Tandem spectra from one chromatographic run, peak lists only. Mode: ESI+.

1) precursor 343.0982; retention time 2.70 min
343.0940 ... 19
341.2077 ... 7
341.1601 ... 7
326.0821 ... 6
325.0932 ... 15
309.1043 ... 11
307.1842 ... 6
291.0933 ... 11
273.0905 ... 5
263.1053 ... 8
225.0830 ... 9
211.0697 ... 41
199.0545 ... 13
182.0442 ... 5
181.0468 ... 100
167.1047 ... 5
163.0741 ... 22
123.0404 ... 6

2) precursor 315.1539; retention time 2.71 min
299.1154 ... 16
298.1364 ... 19
297.1540 ... 23
297.1298 ... 45
297.1046 ... 15
280.1315 ... 16
279.1349 ... 100
273.0829 ... 20
241.0704 ... 23
237.0806 ... 42
226.0971 ... 16
225.0843 ... 32
223.0814 ... 15
211.0787 ... 42
191.0903 ... 18
161.0984 ... 17
149.0616 ... 51
105.0263 ... 25

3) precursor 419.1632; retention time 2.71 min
384.1534 ... 10
365.1899 ... 11
344.1322 ... 12
330.1031 ... 10
330.0738 ... 9
289.0602 ... 10
265.0889 ... 27
250.1260 ... 9
249.1025 ... 100
235.0911 ... 22
233.0773 ... 11
217.0853 ... 20
205.0791 ... 12
192.0375 ... 11
181.1163 ... 9
167.0718 ... 13
159.0892 ... 13
153.0721 ... 10

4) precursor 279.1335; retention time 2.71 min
279.1345 ... 100
263.1181 ... 19
258.0739 ... 19
237.0912 ... 43
233.1493 ... 20
233.1210 ... 25
225.0938 ... 32
212.0762 ... 34
211.0752 ... 22
211.0640 ... 21
209.0547 ... 19
200.0918 ... 27
197.0579 ... 19
177.0833 ... 38
135.0789 ... 24
132.0510 ... 23
125.0633 ... 21
109.1050 ... 25

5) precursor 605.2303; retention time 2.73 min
521.7138 ... 61
495.1741 ... 54
443.1411 ... 52
415.1407 ... 55
400.1369 ... 54
355.1464 ... 59
333.1289 ... 100
329.1582 ... 56
322.2444 ... 57
311.1105 ... 65
309.1786 ... 54
309.0960 ... 56
293.1431 ... 51
249.1146 ... 74
249.0989 ... 57
207.1548 ... 76
201.0698 ... 50
97.0700 ... 79

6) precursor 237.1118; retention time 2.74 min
220.1092 ... 28
219.1854 ... 9
219.0988 ... 100
203.0723 ... 9
201.0848 ... 10
197.1154 ... 8
190.0752 ... 8
189.0904 ... 39
180.1037 ... 13
179.1037 ... 9
175.0725 ... 19
174.0697 ... 8
170.0671 ... 7
169.0647 ... 8
158.0763 ... 7
157.0760 ... 13
154.0552 ... 8
109.1045 ... 8

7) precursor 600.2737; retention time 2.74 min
385.1455 ... 19
339.1000 ... 21
297.1690 ... 29
283.1515 ... 34
283.1230 ... 30
272.1681 ... 21
269.1000 ... 32
267.1309 ... 31
267.1168 ... 31
251.0935 ... 21
250.1102 ... 27
249.1208 ... 71
249.0956 ... 100
233.1099 ... 33
233.0680 ... 25
205.0712 ... 19
181.0469 ... 39
167.0749 ... 33

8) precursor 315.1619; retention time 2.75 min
313.1582 ... 26
297.1562 ... 26
288.0792 ... 14
281.1335 ... 14
280.1561 ... 15
280.1334 ... 12
279.1396 ... 100
253.0873 ... 13
251.1063 ... 20
238.0924 ... 14
225.0921 ... 48
212.0718 ... 20
211.0744 ... 39
150.0630 ... 16
149.0587 ... 57
145.0526 ... 14
135.0859 ... 13
105.0358 ... 12

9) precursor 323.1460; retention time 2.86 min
323.1507 ... 100
321.1618 ... 17
321.1336 ... 29
307.1564 ... 21
305.1008 ... 13
299.1021 ... 14
285.1604 ... 14
271.1284 ... 30
250.1163 ... 31
249.1071 ... 37
231.0470 ... 17
210.1225 ... 17
204.0780 ... 23
199.0546 ... 15
181.0475 ... 60
169.0725 ... 17
155.0652 ... 16
124.0818 ... 13

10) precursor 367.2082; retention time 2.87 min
367.2049 ... 100
365.1903 ... 14
365.1364 ... 33
351.2100 ... 12
349.2002 ... 23
348.2310 ... 6
272.1852 ... 12
247.0626 ... 6
237.1480 ... 19
236.1398 ... 66
218.1302 ... 31
209.1108 ... 8
203.1046 ... 8
163.1113 ... 5
133.1006 ... 7
123.0716 ... 6
102.0617 ... 6
95.0842 ... 6

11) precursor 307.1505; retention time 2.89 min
307.1505 ... 100
305.1713 ... 5
290.2254 ... 6
289.1437 ... 3
271.1472 ... 4
261.1482 ... 4
261.0744 ... 6
255.1834 ... 8
253.1573 ... 3
249.1150 ... 3
223.0972 ... 4
191.0727 ... 5
183.1208 ... 4
175.0587 ... 6
171.9671 ... 4
171.1117 ... 6
167.0333 ... 5
145.0489 ... 6

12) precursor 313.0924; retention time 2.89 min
311.1791 ... 73
297.1713 ... 36
295.1281 ... 77
295.0773 ... 64
294.1166 ... 32
277.1221 ... 98
267.1311 ... 41
235.0696 ... 44
223.0721 ... 47
220.0356 ... 31
213.1465 ... 36
211.0745 ... 67
153.0878 ... 34
151.0375 ... 97
149.0601 ... 100
137.0587 ... 35
109.0646 ... 41
95.0506 ... 32

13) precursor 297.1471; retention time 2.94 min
297.1445 ... 72
295.1408 ... 33
279.1349 ... 100
261.1159 ... 35
259.1681 ... 35
257.2478 ... 28
253.0903 ... 70
249.0208 ... 29
239.2419 ... 31
237.0904 ... 38
225.0865 ... 59
219.0827 ... 39
211.0677 ... 41
203.1054 ... 31
165.0866 ... 30
160.0864 ... 29
124.0834 ... 29
99.0446 ... 36

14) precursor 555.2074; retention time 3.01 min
343.1014 ... 41
340.1383 ... 5
325.0917 ... 5
311.1768 ... 7
310.1763 ... 4
309.1666 ... 25
308.1540 ... 5
307.1505 ... 9
268.1559 ... 5
267.1535 ... 31
199.0591 ... 12
193.0833 ... 6
182.0541 ... 9
181.0838 ... 11
181.0499 ... 100
177.0906 ... 8
167.0722 ... 13
161.0632 ... 10

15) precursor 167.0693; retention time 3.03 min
167.0720 ... 89
150.0755 ... 9
149.0610 ... 14
148.0833 ... 7
105.0352 ... 100

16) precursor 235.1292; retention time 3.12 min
235.1314 ... 100
233.1102 ... 5
218.0729 ... 4
217.1589 ... 3
205.8718 ... 3
194.1169 ... 4
187.0689 ... 8
184.0757 ... 8
174.9621 ... 6
174.1017 ... 7
151.1082 ... 8
123.0407 ... 8
93.0687 ... 7

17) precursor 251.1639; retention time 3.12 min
251.1612 ... 100
239.0634 ... 10
234.1600 ... 10
233.1831 ... 11
233.1500 ... 22
206.0995 ... 14
201.0858 ... 10
197.1311 ... 12
195.0998 ... 11
187.1531 ... 16
169.1181 ... 22
163.1091 ... 14
150.1337 ... 9
149.0923 ... 17
135.0783 ... 10
123.0847 ... 9
114.0622 ... 11
93.0702 ... 18

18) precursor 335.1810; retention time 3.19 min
335.1809 ... 100
318.2174 ... 5
317.2084 ... 4
317.1836 ... 5
301.1109 ... 4
291.1670 ... 3
220.1275 ... 5
219.0981 ... 4
215.0698 ... 4
211.1368 ... 5
205.1209 ... 15
203.1281 ... 5
192.0937 ... 5
181.0893 ... 5
178.1588 ... 5
149.0594 ... 4
137.0630 ... 5
132.0556 ... 5

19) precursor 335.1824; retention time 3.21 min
335.1819 ... 100
333.1584 ... 5
333.1244 ... 3
316.1258 ... 4
298.2082 ... 4
275.1629 ... 5
263.2031 ... 4
253.1264 ... 4
217.1349 ... 6
215.0424 ... 4
214.1749 ... 4
210.1227 ... 4
203.0903 ... 3
169.1219 ... 3
149.0877 ... 4
140.0480 ... 4
137.0558 ... 5
105.0335 ... 4

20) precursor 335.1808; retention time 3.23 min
335.1831 ... 100
322.0937 ... 4
297.2149 ... 6
290.1683 ... 4
281.0915 ... 4
259.1303 ... 4
252.0587 ... 4
227.1742 ... 5
189.1291 ... 4
183.1405 ... 4
183.0988 ... 4
181.0857 ... 4
150.0594 ... 4
141.0874 ... 4
137.0949 ... 4
135.0800 ... 4
99.0431 ... 4
97.0265 ... 4

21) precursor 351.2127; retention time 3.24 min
351.2121 ... 100
349.1918 ... 10
349.1634 ... 25
333.2029 ... 20
327.1606 ... 7
317.1747 ... 8
301.1001 ... 14
278.2100 ... 9
259.1622 ... 8
251.1257 ... 7
250.1177 ... 8
238.0959 ... 11
222.1192 ... 8
192.1058 ... 8
184.1097 ... 8
183.1006 ... 10
163.0603 ... 7
131.0813 ... 9

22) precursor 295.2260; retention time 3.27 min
295.2259 ... 100
279.1606 ... 25
277.2238 ... 43
277.1398 ... 25
265.1918 ... 24
260.2104 ... 27
259.2007 ... 48
237.2166 ... 60
237.0876 ... 33
197.0085 ... 27
192.1707 ... 25
181.0524 ... 38
179.1381 ... 33
166.0784 ... 25
151.0345 ... 38
127.1113 ... 27
127.0709 ... 27
111.0836 ... 32

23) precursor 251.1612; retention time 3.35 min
251.1596 ... 100
249.1659 ... 4
247.1264 ... 1
245.1118 ... 5
233.1582 ... 5
232.0909 ... 3
215.1255 ... 5
211.1017 ... 5
195.1416 ... 6
187.1497 ... 7
161.1344 ... 3
157.1004 ... 6
149.1314 ... 6
138.0468 ... 5
123.0835 ... 3
105.0627 ... 6
105.0318 ... 3
98.0670 ... 7

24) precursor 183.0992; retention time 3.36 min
183.0998 ... 100
170.0582 ... 10
166.0945 ... 14
165.1351 ... 22
165.0842 ... 27
164.0789 ... 14
161.0977 ... 22
159.9659 ... 19
143.0876 ... 13
141.9544 ... 15
137.0937 ... 17
127.0783 ... 13
119.0909 ... 12
113.9689 ... 3
101.0552 ... 10
97.9685 ... 14

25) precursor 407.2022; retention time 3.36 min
407.2030 ... 100
405.1859 ... 20
404.2153 ... 17
361.1185 ... 13
359.1621 ... 13
302.1169 ... 13
265.1058 ... 12
251.1316 ... 25
245.0499 ... 13
225.0723 ... 19
209.0800 ... 24
208.0742 ... 15
207.0570 ... 12
199.1218 ... 19
195.1054 ... 17
181.1202 ... 14
170.1047 ... 19
135.1164 ... 18

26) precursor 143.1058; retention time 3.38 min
143.1048 ... 67
129.0552 ... 12
125.0955 ... 100
97.9675 ... 5
97.1006 ... 26

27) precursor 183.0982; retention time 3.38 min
183.1002 ... 100
179.1096 ... 19
178.9846 ... 19
171.0135 ... 24
167.0757 ... 21
165.0957 ... 22
161.1006 ... 51
155.0777 ... 21
149.1283 ... 19
140.9568 ... 34
138.0976 ... 19
132.9823 ... 19
123.0818 ... 10
113.9635 ... 14
109.0608 ... 18
107.0853 ... 31
97.9673 ... 45
95.0764 ... 24

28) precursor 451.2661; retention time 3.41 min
451.2666 ... 100
449.2452 ... 40
428.2746 ... 8
362.2031 ... 9
351.2090 ... 11
297.1417 ... 8
296.1220 ... 8
251.1283 ... 10
209.0802 ... 10
205.1187 ... 8
181.0633 ... 10
179.0722 ... 9
177.0499 ... 10
175.0919 ... 8
165.0506 ... 10
163.1128 ... 8
123.0816 ... 9
99.0808 ... 11

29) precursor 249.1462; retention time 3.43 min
249.1436 ... 100
228.1292 ... 12
223.0654 ... 9
206.1525 ... 14
202.0848 ... 9
187.0791 ... 10
171.1199 ... 9
171.0851 ... 9
160.0821 ... 5
145.1007 ... 14
109.0991 ... 5
87.0440 ... 8

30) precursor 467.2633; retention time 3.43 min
467.2591 ... 100
465.2488 ... 64
433.2576 ... 15
385.1954 ... 12
366.1429 ... 12
349.1637 ... 23
347.1872 ... 13
291.2022 ... 16
281.1345 ... 13
271.0938 ... 12
265.1423 ... 26
257.1167 ... 17
251.1192 ... 14
237.1330 ... 12
185.0818 ... 16
143.1504 ... 12
109.0661 ... 13
83.0485 ... 12

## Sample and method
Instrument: maXis
Run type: blank
Dataset: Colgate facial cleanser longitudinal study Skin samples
